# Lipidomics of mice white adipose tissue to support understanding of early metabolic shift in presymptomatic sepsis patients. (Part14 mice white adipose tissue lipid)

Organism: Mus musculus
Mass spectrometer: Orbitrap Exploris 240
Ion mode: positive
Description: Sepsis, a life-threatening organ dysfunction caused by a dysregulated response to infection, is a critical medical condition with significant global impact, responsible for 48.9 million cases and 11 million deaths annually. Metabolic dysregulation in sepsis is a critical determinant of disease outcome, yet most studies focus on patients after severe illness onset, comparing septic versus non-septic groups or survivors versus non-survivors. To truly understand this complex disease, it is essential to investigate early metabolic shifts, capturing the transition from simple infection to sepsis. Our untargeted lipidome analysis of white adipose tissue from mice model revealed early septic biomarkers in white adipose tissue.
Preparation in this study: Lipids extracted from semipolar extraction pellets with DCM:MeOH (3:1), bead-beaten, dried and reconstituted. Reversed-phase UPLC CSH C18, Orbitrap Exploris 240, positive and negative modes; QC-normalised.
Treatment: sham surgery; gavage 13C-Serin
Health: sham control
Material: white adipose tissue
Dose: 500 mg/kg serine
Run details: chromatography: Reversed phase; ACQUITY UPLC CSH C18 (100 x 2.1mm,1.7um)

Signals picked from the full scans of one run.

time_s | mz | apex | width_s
850 | 1254.333 | 6.4e5 | 3
850 | 548.504 | 5.7e5 | 11
850 | 295.957 | 3.6e5 | 5
850 | 727.527 | 3.5e6 | 3
850 | 748.645 | 1.3e6 | 5
850 | 764.574 | 1.1e6 | 18
850 | 1445.379 | 1.0e6 | 2
851 | 711.554 | 4.1e6 | 5
851 | 762.660 | 3.5e6 | 5
851 | 1235.374 | 9.7e5 | 9
852 | 203.086 | 4.0e6 | 4
852 | 1295.104 | 3.2e6 | 3
852 | 1259.329 | 2.5e6 | 4
852 | 758.258 | 2.2e6 | 4
852 | 1279.343 | 1.8e6 | 3
852 | 323.847 | 1.7e6 | 4
852 | 227.451 | 8.7e5 | 5
852 | 225.043 | 8.3e5 | 6
852 | 1294.567 | 5.9e6 | 4
852 | 1261.327 | 3.8e6 | 3
852 | 359.029 | 3.8e6 | 4
852 | 355.070 | 3.0e6 | 4
852 | 1321.379 | 2.8e6 | 5
852 | 299.062 | 2.7e6 | 4
852 | 1296.624 | 2.6e6 | 4
852 | 285.010 | 2.0e6 | 5
852 | 268.978 | 1.8e6 | 4
852 | 634.614 | 1.6e6 | 4
852 | 324.085 | 1.5e6 | 4
852 | 1308.383 | 1.4e6 | 5
852 | 429.088 | 1.4e6 | 3
852 | 324.346 | 1.3e6 | 4
852 | 324.097 | 1.3e6 | 4
852 | 323.597 | 1.3e6 | 4
852 | 324.335 | 1.2e6 | 3
852 | 1192.258 | 1.0e6 | 24
852 | 1320.381 | 1.0e6 | 4
852 | 735.633 | 8.0e5 | 5
852 | 925.272 | 7.0e5 | 25
853 | 1335.393 | 3.3e6 | 5
853 | 732.614 | 1.9e6 | 5
853 | 1264.327 | 1.9e6 | 3
853 | 1310.383 | 1.1e6 | 5
854 | 1356.320 | 2.2e6 | 5
854 | 702.214 | 8.9e5 | 61
854 | 1280.368 | 3.8e6 | 10
854 | 837.682 | 1.4e6 | 6
854 | 1412.378 | 1.0e6 | 3
854 | 792.673 | 5.9e5 | 3
855 | 635.501 | 5.9e6 | 3
855 | 1160.347 | 2.5e6 | 3
855 | 642.599 | 1.3e6 | 5
855 | 656.620 | 1.3e6 | 3
855 | 687.515 | 1.3e6 | 3
855 | 597.546 | 1.2e6 | 3
855 | 341.305 | 1.1e6 | 3
855 | 1190.262 | 6.3e5 | 3
856 | 1446.379 | 1.2e6 | 5
856 | 313.274 | 8.1e5 | 3
856 | 1134.282 | 6.8e5 | 3
856 | 548.504 | 6.4e5 | 25
856 | 1392.186 | 6.3e5 | 7
856 | 983.259 | 5.4e5 | 3
856 | 1271.257 | 5.6e6 | 8
856 | 647.459 | 1.2e6 | 4
856 | 1333.222 | 1.2e6 | 15
856 | 1308.301 | 1.2e6 | 5
856 | 1084.305 | 1.1e6 | 6
856 | 1098.323 | 1.1e6 | 4
856 | 723.532 | 5.6e5 | 9
856 | 684.204 | 4.8e5 | 9
856 | 1459.313 | 3.8e5 | 10
857 | 645.543 | 5.4e6 | 5
857 | 1112.339 | 3.8e6 | 4
857 | 1242.081 | 1.9e6 | 3
857 | 1085.308 | 1.3e6 | 4
857 | 1445.379 | 8.2e5 | 7
857 | 1341.334 | 8.1e5 | 4
857 | 1288.271 | 6.7e5 | 5
857 | 1355.336 | 5.7e5 | 7
858 | 1099.327 | 1.8e6 | 5
858 | 359.029 | 1.7e6 | 4
858 | 1123.240 | 1.5e6 | 8
858 | 1141.369 | 1.4e6 | 3
858 | 721.595 | 1.4e6 | 4
858 | 716.640 | 1.2e6 | 4
858 | 1160.285 | 1.1e6 | 10
858 | 1268.101 | 9.9e5 | 3
858 | 1158.290 | 9.0e5 | 10
858 | 278.593 | 7.6e5 | 3
858 | 605.550 | 7.4e5 | 5
858 | 851.252 | 7.4e5 | 9
858 | 279.093 | 7.0e5 | 3
858 | 415.037 | 6.9e5 | 5
858 | 1043.337 | 6.8e5 | 6
858 | 1234.384 | 6.0e5 | 7
858 | 554.176 | 5.3e5 | 18
858 | 1429.242 | 5.1e5 | 7
858 | 1162.276 | 4.6e5 | 10
858 | 593.599 | 4.3e5 | 5
858 | 1156.394 | 4.8e6 | 4
858 | 671.559 | 3.4e6 | 5
858 | 1115.516 | 3.1e6 | 3
858 | 1115.193 | 3.1e6 | 3
858 | 1115.483 | 2.9e6 | 3
858 | 355.070 | 2.3e6 | 4
858 | 1037.269 | 1.9e6 | 3
858 | 1155.382 | 1.9e6 | 4
858 | 299.062 | 1.9e6 | 5
858 | 661.517 | 1.8e6 | 5
858 | 1115.229 | 1.4e6 | 3
858 | 268.978 | 1.2e6 | 5
858 | 429.089 | 8.5e5 | 4
858 | 278.843 | 6.1e5 | 3
858 | 1330.318 | 5.2e5 | 5
858 | 526.432 | 4.6e5 | 11
858 | 228.105 | 4.4e5 | 9
859 | 687.533 | 1.5e6 | 4
859 | 778.589 | 1.0e6 | 8
859 | 638.656 | 7.3e5 | 18
859 | 1274.256 | 6.9e5 | 3
859 | 565.567 | 6.6e5 | 17
859 | 850.251 | 6.6e5 | 30
859 | 777.233 | 6.4e5 | 38
859 | 445.120 | 6.4e5 | 7
859 | 1178.302 | 6.2e5 | 8
859 | 1103.310 | 5.3e5 | 9
859 | 624.237 | 4.1e5 | 10
860 | 1186.358 | 4.9e6 | 3
860 | 1011.325 | 2.1e6 | 3
860 | 950.284 | 1.6e6 | 4
860 | 1338.380 | 1.3e6 | 3
860 | 943.351 | 4.8e5 | 3
860 | 1281.306 | 3.6e6 | 4
860 | 1280.304 | 2.6e6 | 3
860 | 1010.323 | 1.8e6 | 3
860 | 1144.272 | 1.1e6 | 10
860 | 1159.289 | 1.0e6 | 10
860 | 1337.382 | 9.2e5 | 3
860 | 835.239 | 7.0e5 | 3
860 | 776.232 | 6.7e5 | 31
861 | 694.598 | 1.7e6 | 5
862 | 699.554 | 8.7e5 | 3
862 | 1372.269 | 4.9e5 | 5
862 | 715.526 | 4.7e5 | 4
862 | 670.611 | 4.0e6 | 4
862 | 772.274 | 2.3e6 | 4
862 | 630.619 | 1.9e6 | 4
862 | 721.718 | 1.8e6 | 4
862 | 1100.304 | 6.5e5 | 5
862 | 1224.332 | 5.7e5 | 4
862 | 750.661 | 5.4e5 | 3
862 | 686.585 | 5.1e5 | 3
862 | 1374.363 | 4.9e5 | 5
863 | 1478.241 | 2.9e6 | 22
863 | 695.702 | 7.1e5 | 4
863 | 1280.374 | 5.5e5 | 3
863 | 1283.369 | 4.8e5 | 3
863 | 1285.275 | 3.7e5 | 3
864 | 892.244 | 4.7e6 | 4
864 | 622.614 | 2.3e6 | 4
864 | 1177.211 | 1.5e6 | 4
864 | 644.596 | 1.5e6 | 4
864 | 604.603 | 1.1e6 | 4
864 | 697.574 | 9.0e5 | 3
864 | 1368.271 | 8.5e5 | 10
864 | 725.570 | 6.5e5 | 3
864 | 741.543 | 5.2e5 | 3
864 | 948.306 | 4.4e5 | 3
864 | 1376.321 | 3.8e5 | 5
864 | 1476.243 | 1.7e6 | 17
864 | 720.614 | 1.5e6 | 4
864 | 1233.275 | 1.4e6 | 4
864 | 692.619 | 1.4e6 | 4
864 | 1176.210 | 1.2e6 | 5
864 | 1232.273 | 1.0e6 | 4
864 | 632.633 | 8.8e5 | 4
864 | 967.318 | 7.6e5 | 5
864 | 966.317 | 6.7e5 | 5
865 | 1272.258 | 2.8e6 | 15
865 | 1477.242 | 2.6e6 | 25
865 | 666.603 | 2.4e6 | 3
865 | 671.559 | 1.6e6 | 3
865 | 1356.330 | 1.4e6 | 3
865 | 606.618 | 9.1e5 | 3
865 | 1306.399 | 8.4e5 | 6
865 | 991.409 | 8.1e5 | 3
865 | 990.408 | 7.2e5 | 3
865 | 1281.373 | 6.1e5 | 3
865 | 679.708 | 4.9e5 | 3
865 | 1334.213 | 4.1e5 | 6
865 | 1237.325 | 3.8e5 | 6
865 | 1263.357 | 5.7e6 | 3
865 | 1262.355 | 4.3e6 | 3
865 | 1482.241 | 7.7e5 | 12
865 | 1250.328 | 7.0e5 | 6
865 | 703.214 | 6.7e5 | 32
865 | 240.096 | 4.2e5 | 10
866 | 924.270 | 6.9e5 | 27
866 | 1438.458 | 6.5e5 | 4
866 | 1252.229 | 5.7e5 | 14
866 | 570.458 | 4.6e5 | 11
867 | 1389.308 | 5.4e6 | 4
867 | 1369.213 | 5.2e6 | 3
867 | 1368.165 | 4.4e6 | 3
867 | 1368.605 | 4.1e6 | 5
867 | 1372.161 | 4.1e6 | 3
867 | 1369.559 | 3.0e6 | 5
867 | 1409.409 | 2.8e6 | 4
867 | 1370.100 | 2.4e6 | 3
867 | 355.070 | 2.4e6 | 4
867 | 359.028 | 2.1e6 | 4
867 | 299.062 | 2.0e6 | 4
867 | 1370.664 | 2.0e6 | 3
867 | 1353.353 | 1.6e6 | 3
867 | 268.978 | 1.4e6 | 4
867 | 1127.393 | 1.4e6 | 3
867 | 1372.098 | 1.3e6 | 3
867 | 1333.345 | 1.3e6 | 5
867 | 1384.394 | 1.1e6 | 4
867 | 285.010 | 1.0e6 | 4
867 | 1439.462 | 1.0e6 | 3
867 | 1113.343 | 9.6e5 | 4
867 | 1419.389 | 9.0e5 | 3
867 | 342.103 | 8.4e5 | 3
867 | 342.471 | 8.2e5 | 3
867 | 342.720 | 7.8e5 | 3
867 | 429.089 | 6.2e5 | 4
867 | 852.251 | 6.1e5 | 11
867 | 342.589 | 5.9e5 | 4
867 | 415.037 | 5.9e5 | 3
867 | 342.089 | 5.9e5 | 3
867 | 342.339 | 5.6e5 | 3
867 | 343.351 | 5.0e5 | 3
867 | 1084.306 | 4.5e5 | 8
867 | 528.411 | 4.0e5 | 6
867 | 1011.165 | 3.9e5 | 6
867 | 1395.402 | 2.1e6 | 4
867 | 1334.348 | 1.9e6 | 5
867 | 1126.391 | 9.7e5 | 4
867 | 342.353 | 9.5e5 | 3
867 | 952.285 | 9.2e5 | 6
867 | 445.120 | 9.1e5 | 4
867 | 342.603 | 8.4e5 | 4
867 | 1382.393 | 8.1e5 | 3
867 | 342.852 | 7.0e5 | 4
867 | 482.405 | 6.3e5 | 12
867 | 484.384 | 4.6e5 | 21
867 | 1394.400 | 4.4e5 | 3
867 | 226.952 | 4.0e5 | 6
867 | 304.300 | 3.8e5 | 19
867 | 283.175 | 3.6e5 | 27
868 | 203.086 | 2.1e6 | 5
868 | 649.632 | 1.7e6 | 3
868 | 950.285 | 1.2e6 | 5
868 | 722.722 | 6.3e5 | 3
868 | 1417.377 | 5.8e5 | 6
868 | 629.196 | 5.0e5 | 48
868 | 1099.218 | 4.5e5 | 7
868 | 295.957 | 4.5e5 | 14
868 | 227.450 | 4.3e5 | 5
869 | 670.611 | 1.5e6 | 4
869 | 1193.258 | 7.4e5 | 19
869 | 829.717 | 6.4e5 | 7
869 | 630.619 | 5.6e5 | 3
869 | 1334.201 | 5.0e5 | 4
869 | 1253.229 | 4.4e5 | 6
869 | 281.052 | 4.4e5 | 4
869 | 704.213 | 4.3e5 | 62
869 | 1100.215 | 1.3e6 | 7
869 | 1482.242 | 5.9e5 | 5
869 | 1446.393 | 5.3e5 | 3
869 | 698.255 | 3.6e5 | 6
870 | 1432.345 | 4.4e5 | 5
871 | 1190.264 | 7.1e5 | 14
871 | 1289.189 | 4.8e5 | 5
871 | 1225.340 | 4.4e5 | 4
871 | 1301.363 | 4.1e5 | 3
871 | 1040.245 | 2.5e6 | 3
871 | 1234.362 | 1.7e6 | 3
871 | 1353.430 | 6.3e5 | 3
871 | 1429.348 | 5.2e5 | 5
871 | 1101.306 | 4.6e5 | 8
871 | 966.226 | 4.1e5 | 4
872 | 1263.390 | 1.3e6 | 3
872 | 698.629 | 3.8e5 | 3
872 | 1340.280 | 3.7e5 | 3
873 | 656.583 | 2.4e6 | 4
873 | 661.538 | 1.0e6 | 3
873 | 1294.284 | 8.8e5 | 19
873 | 1311.305 | 8.3e5 | 12
873 | 712.645 | 7.4e5 | 3
873 | 677.512 | 6.0e5 | 3
873 | 1368.279 | 5.8e5 | 3
873 | 962.322 | 1.6e6 | 3
873 | 1224.343 | 5.3e5 | 21
873 | 1389.288 | 4.2e5 | 6
874 | 1358.313 | 3.8e6 | 16
874 | 722.528 | 5.3e5 | 11
874 | 1372.280 | 4.4e5 | 5
874 | 1274.254 | 3.7e5 | 10
875 | 687.554 | 4.4e6 | 4
875 | 738.661 | 2.9e6 | 4
875 | 703.528 | 2.3e6 | 4
875 | 724.645 | 1.4e6 | 4
875 | 844.277 | 8.7e5 | 4
875 | 914.780 | 7.4e5 | 5
875 | 628.195 | 6.8e5 | 96
875 | 572.437 | 4.1e5 | 7
875 | 1216.402 | 5.8e6 | 4
875 | 1230.412 | 4.1e6 | 3
875 | 1414.373 | 1.9e6 | 15
875 | 1229.401 | 1.7e6 | 4
875 | 1112.288 | 1.7e6 | 3
875 | 1111.290 | 1.3e6 | 4
875 | 299.062 | 9.7e5 | 5
875 | 1215.387 | 8.6e5 | 4
875 | 285.010 | 8.1e5 | 4
875 | 1416.376 | 8.0e5 | 15
875 | 1432.373 | 7.0e5 | 3
875 | 1402.245 | 6.0e5 | 10
875 | 429.089 | 5.9e5 | 5
875 | 297.348 | 5.3e5 | 3
875 | 297.098 | 5.0e5 | 3
875 | 1410.397 | 4.9e5 | 3
875 | 297.598 | 4.5e5 | 3
875 | 810.599 | 4.2e5 | 7
875 | 1009.365 | 4.1e5 | 7
875 | 967.319 | 4.1e5 | 8
875 | 705.212 | 3.8e5 | 6
875 | 388.254 | 3.7e5 | 28
876 | 713.569 | 4.0e6 | 5
876 | 750.660 | 1.4e6 | 4
876 | 359.029 | 1.2e6 | 5
876 | 1248.341 | 6.8e5 | 12
876 | 1173.353 | 6.8e5 | 3
876 | 556.443 | 4.6e5 | 5
876 | 297.339 | 4.6e5 | 3
876 | 1458.316 | 3.9e5 | 12
876 | 227.448 | 3.8e5 | 8
877 | 1356.324 | 4.3e6 | 6
877 | 764.676 | 2.6e6 | 5
877 | 729.543 | 2.2e6 | 4
877 | 1355.335 | 2.0e6 | 4
877 | 832.278 | 1.6e6 | 3
877 | 736.643 | 1.5e6 | 5
877 | 1130.331 | 1.4e6 | 3
877 | 1354.333 | 1.4e6 | 5
877 | 1251.335 | 5.6e5 | 6
877 | 1299.363 | 4.7e5 | 16
877 | 734.629 | 3.4e6 | 5
877 | 1261.377 | 3.4e6 | 4
877 | 1260.376 | 2.5e6 | 3
877 | 739.585 | 1.2e6 | 4
877 | 790.692 | 8.9e5 | 3
877 | 1042.245 | 8.0e5 | 5
877 | 1234.328 | 6.9e5 | 4
877 | 762.661 | 5.5e5 | 3
878 | 755.559 | 9.1e5 | 3
878 | 1380.422 | 5.9e5 | 6
878 | 1085.346 | 1.2e6 | 3
878 | 1084.345 | 1.0e6 | 3
879 | 1056.276 | 3.9e6 | 4
879 | 636.629 | 1.6e6 | 4
879 | 658.611 | 9.4e5 | 3
879 | 288.922 | 6.9e5 | 80
879 | 618.619 | 5.6e5 | 4
879 | 1251.232 | 5.5e5 | 20
879 | 1191.269 | 5.3e5 | 6
879 | 709.718 | 5.0e5 | 3
879 | 295.957 | 4.2e5 | 75
879 | 760.645 | 4.1e5 | 4
880 | 1470.430 | 5.8e6 | 4
880 | 359.028 | 1.2e6 | 4
880 | 238.099 | 1.2e6 | 77
880 | 361.224 | 5.2e5 | 3
880 | 360.975 | 4.6e5 | 3
880 | 361.474 | 3.6e5 | 3
880 | 1484.440 | 4.0e6 | 4
880 | 1464.329 | 3.4e6 | 4
880 | 1443.218 | 3.2e6 | 3
880 | 1444.640 | 2.8e6 | 4
880 | 1442.168 | 2.6e6 | 4
880 | 1463.327 | 2.2e6 | 4
880 | 1408.367 | 1.9e6 | 3
880 | 1446.638 | 1.5e6 | 4
880 | 1443.097 | 1.4e6 | 3
880 | 1407.362 | 1.2e6 | 4
880 | 1428.373 | 1.2e6 | 4
880 | 1483.424 | 1.1e6 | 4
880 | 355.070 | 1.1e6 | 4
880 | 1444.707 | 9.9e5 | 3
880 | 268.978 | 7.1e5 | 4
880 | 1427.381 | 6.9e5 | 3
880 | 203.081 | 6.4e5 | 5
880 | 620.634 | 5.1e5 | 4
880 | 360.608 | 4.9e5 | 3
880 | 360.859 | 4.8e5 | 4
880 | 361.108 | 4.1e5 | 4
880 | 889.768 | 4.1e5 | 5
